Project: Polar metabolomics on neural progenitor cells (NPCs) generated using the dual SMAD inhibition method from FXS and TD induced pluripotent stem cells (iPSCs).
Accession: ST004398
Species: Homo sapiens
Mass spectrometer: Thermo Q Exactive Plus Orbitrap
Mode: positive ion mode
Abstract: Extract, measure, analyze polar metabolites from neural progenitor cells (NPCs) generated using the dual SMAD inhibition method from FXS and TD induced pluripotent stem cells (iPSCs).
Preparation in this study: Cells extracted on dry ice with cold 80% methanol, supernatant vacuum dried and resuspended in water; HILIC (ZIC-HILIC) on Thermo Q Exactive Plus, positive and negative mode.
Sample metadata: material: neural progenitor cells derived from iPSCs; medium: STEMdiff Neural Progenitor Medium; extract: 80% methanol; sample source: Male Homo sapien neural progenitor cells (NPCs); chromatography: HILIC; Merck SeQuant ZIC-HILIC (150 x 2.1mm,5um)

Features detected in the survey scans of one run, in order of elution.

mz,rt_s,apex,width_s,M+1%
744.081,611,7.6e4,10,-
705.794,611,6.2e4,16,-
225.196,611,4.6e4,29,-
170.092,611,4.5e4,10,-
98.985,613,1.9e5,13,-
305.001,613,7.5e4,7,-
172.146,613,5.3e4,32,-
140.011,613,4.3e4,13,-
85.029,613,3.9e4,10,-
427.095,614,2.5e5,10,-
245.077,614,8.1e4,10,-
136.039,614,7.9e4,9,-
523.021,614,7.9e4,9,-
165.091,614,5.2e4,7,-
226.123,614,5.0e4,26,-
113.060,614,4.7e4,49,-
174.112,614,4.4e4,22,-
82.066,614,4.2e4,26,-
425.044,616,9.5e4,10,-
200.128,616,6.3e4,39,-
76.274,616,6.2e4,10,-
609.188,616,5.0e4,6,-
277.103,617,4.0e5,11,-
102.055,617,3.4e5,13,-
158.045,617,2.7e5,10,-
269.077,617,2.3e5,10,-
241.082,617,1.9e5,10,-
447.039,617,1.9e5,11,-
349.062,617,1.7e5,11,-
208.982,617,1.7e5,14,-
378.186,617,1.4e5,11,-
408.161,617,1.3e5,11,-
88.040,617,1.2e5,9,-
404.202,617,1.0e5,10,-
230.964,617,1.0e5,17,-
653.153,617,8.8e4,6,-
392.166,617,8.4e4,9,-
446.117,617,8.4e4,7,-
366.150,617,7.9e4,13,-
469.020,617,5.7e4,10,-
87.538,617,4.9e4,7,-
81.616,617,4.9e4,7,-
230.175,617,4.5e4,22,-
97.085,617,4.3e4,11,-
228.196,617,4.2e4,7,-
187.000,618,3.0e5,13,-
263.087,618,2.5e5,13,-
140.995,618,9.9e4,14,-
137.107,618,6.9e4,13,-
243.074,618,6.8e4,26,-
362.211,618,5.2e4,22,-
101.035,618,4.5e4,9,-
147.055,618,3.4e4,11,-
205.004,620,6.9e4,46,-
509.155,621,8.1e4,10,-
404.025,623,8.6e4,11,-
273.189,623,4.5e4,13,-
262.139,624,1.2e5,12,-
183.975,624,7.9e4,29,-
399.890,624,4.3e4,23,-
440.824,624,4.3e4,14,-
290.145,626,1.9e5,12,-
313.064,626,1.7e5,10,-
134.045,626,1.6e5,10,-
379.915,626,1.2e5,20,-
303.921,626,6.0e4,17,-
127.050,626,5.5e4,37,-
278.880,626,5.4e4,20,-
484.276,626,5.2e4,16,-
199.108,626,4.2e4,26,-
291.082,627,3.8e5,10,-
395.086,627,3.0e5,10,13
243.143,627,2.3e5,16,-
249.072,627,5.8e4,7,-
150.091,627,4.6e4,16,-
120.089,627,4.0e4,13,-
187.108,627,3.5e4,16,-
300.891,628,1.7e5,26,-
281.939,628,6.2e4,23,-
382.865,628,5.4e4,16,-
107.071,628,5.3e4,79,-
377.229,628,4.6e4,19,-
278.211,628,4.3e4,24,-
83.050,628,3.6e4,30,-
203.007,630,4.2e5,50,-
621.568,630,1.7e5,14,-
164.930,630,1.7e5,22,-
261.037,630,1.3e5,12,-
621.819,630,7.2e4,12,-
458.848,630,4.5e4,16,-
175.144,631,4.3e5,22,10
710.363,631,2.7e5,13,-
828.087,631,2.4e5,16,-
621.318,631,2.3e5,14,-
262.907,631,2.1e5,23,-
710.506,631,1.3e5,13,-
828.755,631,8.1e4,14,-
322.873,631,6.7e4,17,-
158.922,631,6.6e4,40,-
284.294,631,5.7e4,22,-
